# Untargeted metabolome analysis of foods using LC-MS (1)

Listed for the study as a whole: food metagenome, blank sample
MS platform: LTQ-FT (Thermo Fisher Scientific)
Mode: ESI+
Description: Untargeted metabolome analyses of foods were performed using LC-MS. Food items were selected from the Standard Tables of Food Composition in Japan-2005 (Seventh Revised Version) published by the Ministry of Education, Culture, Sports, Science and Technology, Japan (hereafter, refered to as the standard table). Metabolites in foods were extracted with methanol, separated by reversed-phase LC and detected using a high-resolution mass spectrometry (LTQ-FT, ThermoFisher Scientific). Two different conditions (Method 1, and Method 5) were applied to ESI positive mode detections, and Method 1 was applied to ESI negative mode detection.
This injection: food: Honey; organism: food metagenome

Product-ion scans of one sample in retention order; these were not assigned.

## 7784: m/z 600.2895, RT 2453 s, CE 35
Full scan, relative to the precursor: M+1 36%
large, >50% | 582.3776
medium, 15-50% | 516.3708	546.4590
small, <15% | 528.3646	564.2797

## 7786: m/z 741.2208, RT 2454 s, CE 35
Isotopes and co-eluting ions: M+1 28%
large, >50% | 287.1559	596.8470	724.9251	725.5296
medium, 15-50% | 288.1473	580.8741	591.2922	627.2878	707.3740	711.8879

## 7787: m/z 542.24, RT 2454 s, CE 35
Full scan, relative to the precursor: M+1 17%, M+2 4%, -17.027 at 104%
large, >50% | 524.3378
medium, 15-50% | 458.4342	507.3651	523.6873
small, <15% | 361.3865	434.2473	495.5637	505.3754	514.5817	525.2567

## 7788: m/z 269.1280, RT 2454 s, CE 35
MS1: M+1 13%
large, >50% | 251.1556
small, <15% | 197.0929

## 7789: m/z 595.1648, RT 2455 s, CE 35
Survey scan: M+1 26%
large, >50% | 287.2206	577.3962
medium, 15-50% | 415.3629	432.9291	449.0771	548.7900	559.1656	576.5234
small, <15% | 450.2209	541.4427

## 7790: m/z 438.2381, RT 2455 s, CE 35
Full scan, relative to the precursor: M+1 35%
large, >50% | 204.1333	292.2603
medium, 15-50% | 275.2950	421.4355
small, <15% | 147.0888	274.1232	318.2405

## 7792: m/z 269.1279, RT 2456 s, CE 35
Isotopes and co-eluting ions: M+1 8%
large, >50% | 251.1430
small, <15% | 197.1451

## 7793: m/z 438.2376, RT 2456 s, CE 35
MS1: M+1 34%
large, >50% | 204.0607	292.2086
medium, 15-50% | 420.2799	421.2788
small, <15% | 147.0244	218.1302	221.0073	274.3168	275.2537	318.2385

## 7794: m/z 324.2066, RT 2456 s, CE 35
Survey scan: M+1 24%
large, >50% | 268.1360

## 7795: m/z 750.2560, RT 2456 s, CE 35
large, >50% | 604.3301
medium, 15-50% | 434.4039	714.3300	732.4023
small, <15% | 270.2381	398.2438	416.3525	731.6893

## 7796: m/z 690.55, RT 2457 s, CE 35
large, >50% | 672.3989
medium, 15-50% | 528.4882	529.4166	573.3125	654.3354	658.1121	677.0843	680.8036	683.4137
small, <15% | 673.4454

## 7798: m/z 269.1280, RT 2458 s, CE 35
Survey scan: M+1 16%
large, >50% | 251.1214
small, <15% | 197.0708

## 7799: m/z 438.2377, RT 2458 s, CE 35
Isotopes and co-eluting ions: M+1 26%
large, >50% | 204.0889	292.3116
medium, 15-50% | 275.2446	420.3466	421.3280
small, <15% | 146.9900	218.1737	274.1696	318.1689

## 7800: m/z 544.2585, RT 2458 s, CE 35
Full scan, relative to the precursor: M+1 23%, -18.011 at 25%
large, >50% | 491.2087	508.9157
medium, 15-50% | 526.3856
small, <15% | 323.2974	454.3861	455.1830	473.0677	484.4512	532.3884	534.6118

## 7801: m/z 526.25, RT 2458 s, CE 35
large, >50% | 508.3202
medium, 15-50% | 516.9243
small, <15% | 298.3367	347.2219	364.4192	365.1950	411.3630	439.1919	480.3189	482.4550

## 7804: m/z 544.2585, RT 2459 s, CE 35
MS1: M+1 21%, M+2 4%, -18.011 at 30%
large, >50% | 491.0226	509.0892	526.3788
medium, 15-50% | 508.2489	535.1122
small, <15% | 484.1223	510.4286	516.9504	527.2440	532.1906

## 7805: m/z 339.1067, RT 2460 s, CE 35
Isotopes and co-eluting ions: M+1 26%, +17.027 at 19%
large, >50% | 146.9189
small, <15% | 321.1479

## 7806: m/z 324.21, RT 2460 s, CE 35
large, >50% | 268.1671

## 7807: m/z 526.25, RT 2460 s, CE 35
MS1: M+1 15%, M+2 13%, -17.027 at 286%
large, >50% | 508.0179	508.9885
medium, 15-50% | 436.4171	462.3483	472.5507	480.3077	482.4885	490.3746	491.1177	516.8387

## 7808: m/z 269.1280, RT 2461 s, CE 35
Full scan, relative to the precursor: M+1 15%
large, >50% | 252.0861
small, <15% | 198.0430

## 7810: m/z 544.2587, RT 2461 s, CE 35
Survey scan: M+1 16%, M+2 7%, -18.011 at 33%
large, >50% | 491.1490	509.0825	526.2929
medium, 15-50% | 490.4697	508.4498
small, <15% | 322.9250	381.4696	382.3224	500.7457	527.0649

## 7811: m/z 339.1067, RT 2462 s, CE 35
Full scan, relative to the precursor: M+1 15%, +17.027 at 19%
large, >50% | 147.0290
small, <15% | 321.0081

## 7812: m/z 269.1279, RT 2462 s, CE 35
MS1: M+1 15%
large, >50% | 252.0945
small, <15% | 198.1303

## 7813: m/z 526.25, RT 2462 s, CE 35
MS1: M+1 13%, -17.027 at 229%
large, >50% | 364.1398	491.2660	508.4164
medium, 15-50% | 321.1360	365.2356	406.2335	407.2761	411.2096	437.3708	509.2333

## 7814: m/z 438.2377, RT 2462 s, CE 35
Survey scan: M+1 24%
large, >50% | 204.0715	292.2099
medium, 15-50% | 275.2171	293.2957	421.2887
small, <15% | 146.9173	205.0930	218.0957	420.3487	422.3912

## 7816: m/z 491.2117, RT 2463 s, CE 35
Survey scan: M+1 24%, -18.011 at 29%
large, >50% | 311.1567	473.1118
medium, 15-50% | 293.0639	329.2651	347.1579	437.2266	455.2094
small, <15% | 184.9266	376.0605	474.2978

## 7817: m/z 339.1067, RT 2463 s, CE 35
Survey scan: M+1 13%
large, >50% | 146.9540
small, <15% | 321.2204

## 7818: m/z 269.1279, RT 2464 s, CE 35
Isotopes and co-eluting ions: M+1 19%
large, >50% | 252.1978
small, <15% | 198.1272

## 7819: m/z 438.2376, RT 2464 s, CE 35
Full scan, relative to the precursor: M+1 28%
large, >50% | 204.0511	292.2157
medium, 15-50% | 275.2119	293.2285	421.2889
small, <15% | 147.0308	205.0316	218.0905	420.4283	422.4129

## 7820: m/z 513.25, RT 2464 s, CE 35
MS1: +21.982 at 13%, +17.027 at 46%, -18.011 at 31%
large, >50% | 477.4066	495.3715	496.3884
medium, 15-50% | 196.9162	377.2517	391.3038	421.3566	429.3151	467.3491	469.3583

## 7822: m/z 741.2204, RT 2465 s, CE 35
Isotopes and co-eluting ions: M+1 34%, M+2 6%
large, >50% | 579.1542
medium, 15-50% | 271.0950	287.1744	399.0872	432.9774	561.2059	595.0212	621.1734	625.5120	723.0896

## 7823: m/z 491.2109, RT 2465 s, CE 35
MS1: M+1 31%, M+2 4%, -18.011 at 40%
large, >50% | 311.1474	473.0340
medium, 15-50% | 293.1788	329.1050	347.2170	437.2894	455.2133
small, <15% | 185.1085	376.0181	481.8951

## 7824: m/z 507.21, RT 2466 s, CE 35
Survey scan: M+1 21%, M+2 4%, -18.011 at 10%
large, >50% | 345.1400	489.1349
medium, 15-50% | 327.3306
small, <15% | 182.8487	299.2029	309.1315	344.4282	470.9581	490.2340	497.9378

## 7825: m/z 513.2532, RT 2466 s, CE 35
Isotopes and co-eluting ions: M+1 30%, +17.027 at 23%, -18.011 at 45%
large, >50% | 495.2650
medium, 15-50% | 189.1740	351.1329	425.2650
small, <15% | 389.3297	429.3545	452.1099	454.4943	501.0439	504.0886

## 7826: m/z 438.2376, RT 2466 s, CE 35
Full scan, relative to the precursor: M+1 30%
large, >50% | 204.0764	292.2433
medium, 15-50% | 146.9288	205.1219	293.3181	421.3194
small, <15% | 218.2030	275.1934	420.3205	422.3580

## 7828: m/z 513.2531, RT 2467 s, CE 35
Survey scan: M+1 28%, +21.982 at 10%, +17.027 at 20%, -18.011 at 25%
large, >50% | 351.2908	495.1857
medium, 15-50% | 423.3492	451.3356	462.2347	473.9411	476.6683	477.4004	503.7508	504.5521

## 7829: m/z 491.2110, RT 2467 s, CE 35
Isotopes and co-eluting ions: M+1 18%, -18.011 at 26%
large, >50% | 329.0682	347.0043	473.2092
medium, 15-50% | 293.0499	311.2735	437.1840	455.2365	472.4509
small, <15% | 185.1344	425.1544

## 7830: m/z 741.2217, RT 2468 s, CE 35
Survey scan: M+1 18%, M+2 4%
large, >50% | 271.1889	579.2452
medium, 15-50% | 287.2849	433.1812	560.8914	595.2505	722.4986	723.3071
small, <15% | 489.1415	625.4564

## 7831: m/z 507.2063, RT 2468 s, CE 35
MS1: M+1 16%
large, >50% | 345.1913	488.3448	489.2857
medium, 15-50% | 309.0274	326.9695	471.1131
small, <15% | 387.3043	426.9904	453.2603	462.4368

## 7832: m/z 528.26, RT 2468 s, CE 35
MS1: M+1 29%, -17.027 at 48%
large, >50% | 366.3013	474.7982	509.8886	510.5394
medium, 15-50% | 398.4065	439.4069	444.3569	493.2808	511.2418	519.6850

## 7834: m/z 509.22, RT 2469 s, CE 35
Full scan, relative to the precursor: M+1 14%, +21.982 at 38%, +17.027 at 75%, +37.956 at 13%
large, >50% | 491.2496
medium, 15-50% | 329.2501	419.2965	473.0909	490.1697
small, <15% | 311.1721	346.9581	450.5504	455.0651	467.2553

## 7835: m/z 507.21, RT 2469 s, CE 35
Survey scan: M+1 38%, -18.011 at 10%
large, >50% | 345.0680	489.1916
medium, 15-50% | 327.0775	471.3830	479.8192	488.3919
small, <15% | 309.0824	323.3812	461.4138	470.5358

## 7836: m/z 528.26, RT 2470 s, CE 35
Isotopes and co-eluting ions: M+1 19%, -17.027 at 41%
large, >50% | 510.2201
medium, 15-50% | 331.1204	469.3038	492.4307	511.4626	519.3427
small, <15% | 324.1952	390.4163	493.3535	501.4547

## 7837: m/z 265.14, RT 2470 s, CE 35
large, >50% | 246.9767
small, <15% | 175.0714	187.1167	193.1470	203.0353	217.0069	219.1754	229.1647	235.1547

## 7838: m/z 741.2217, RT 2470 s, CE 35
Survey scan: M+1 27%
large, >50% | 579.1364	722.9501
medium, 15-50% | 271.1347	287.2383	399.0632	561.0621	595.0519	620.7741	696.5815	704.6562

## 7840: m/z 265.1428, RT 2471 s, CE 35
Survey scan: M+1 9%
large, >50% | 247.0797
small, <15% | 175.1146	201.0810	203.0693	217.1147	219.0966	229.1088	234.9742

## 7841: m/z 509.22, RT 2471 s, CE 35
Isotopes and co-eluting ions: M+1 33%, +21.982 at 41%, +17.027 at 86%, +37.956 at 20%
large, >50% | 491.2440
small, <15% | 329.3621	347.0782	455.4285	473.2899	482.3941	499.9110

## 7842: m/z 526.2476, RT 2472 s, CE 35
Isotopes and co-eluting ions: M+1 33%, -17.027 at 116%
large, >50% | 510.2250
small, <15% | 286.0779	366.3864	372.4481	413.3541	444.3425	469.3377	474.5604	492.4062	519.3123

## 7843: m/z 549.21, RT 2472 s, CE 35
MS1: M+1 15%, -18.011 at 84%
large, >50% | 387.2254	459.2614	489.3453	531.4138
medium, 15-50% | 429.2482
small, <15% | 460.4557	485.1608	513.2564	530.7988	532.2906

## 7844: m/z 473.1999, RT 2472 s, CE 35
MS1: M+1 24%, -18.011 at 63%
large, >50% | 455.0693
medium, 15-50% | 311.1316	437.2665
small, <15% | 327.2417	367.1674	408.1041	413.3878	419.4089	449.7054	463.9221

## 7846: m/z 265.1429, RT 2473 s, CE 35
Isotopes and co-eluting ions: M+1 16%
large, >50% | 246.9724
small, <15% | 175.0235	193.1303	203.1112	217.0010	229.0766	235.0063

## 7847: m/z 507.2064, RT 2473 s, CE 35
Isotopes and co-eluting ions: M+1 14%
large, >50% | 490.6600	491.3340
medium, 15-50% | 311.1160	329.1611	347.3295	472.9092
small, <15% | 331.0273	345.7462	346.6883	477.9651

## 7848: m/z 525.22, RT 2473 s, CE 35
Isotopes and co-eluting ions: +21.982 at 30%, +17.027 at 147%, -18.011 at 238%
large, >50% | 507.2280
medium, 15-50% | 487.1674
small, <15% | 345.1837	363.0726	399.2713	463.3784	465.3577	481.4090	489.3563	490.3181

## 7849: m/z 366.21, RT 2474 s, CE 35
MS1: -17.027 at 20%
large, >50% | 186.9398	348.3597
medium, 15-50% | 204.1018	276.1194
small, <15% | 224.2288	277.0370	320.3895	321.2081	331.1169	349.1745

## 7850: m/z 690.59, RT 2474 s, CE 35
large, >50% | 672.1945
medium, 15-50% | 475.1016	509.9783	518.8221	528.1456	552.3402	601.3865	636.6896	663.5724	672.9659

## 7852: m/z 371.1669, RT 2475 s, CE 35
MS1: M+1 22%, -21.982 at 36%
large, >50% | 209.1948	353.2585
medium, 15-50% | 281.1978	311.0656	335.2605	352.1997	361.8332
small, <15% | 275.1570	299.3579	356.0844

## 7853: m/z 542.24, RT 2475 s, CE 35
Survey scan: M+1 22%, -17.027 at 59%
large, >50% | 524.2562
medium, 15-50% | 364.1630	452.7834	506.9297	532.6694
small, <15% | 359.4017	380.4196	489.3907	496.1007	502.9977

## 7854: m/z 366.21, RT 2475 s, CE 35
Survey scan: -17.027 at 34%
large, >50% | 348.2167
medium, 15-50% | 204.1488	276.1269	320.2265
small, <15% | 186.9311	321.2206	330.2873	338.3325	349.0324	356.9927

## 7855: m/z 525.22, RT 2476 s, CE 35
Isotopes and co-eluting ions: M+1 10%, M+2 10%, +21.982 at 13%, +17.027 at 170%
large, >50% | 507.2855
medium, 15-50% | 345.2261	363.2731	435.1540	435.7610	516.0255
small, <15% | 461.3029	481.3216	506.4409	508.4282

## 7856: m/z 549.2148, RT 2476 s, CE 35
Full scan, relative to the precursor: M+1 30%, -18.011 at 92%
large, >50% | 459.2791	489.2754	531.2880
medium, 15-50% | 387.3217	460.2673
small, <15% | 297.3235	429.1611	471.1816	495.2415	519.4036
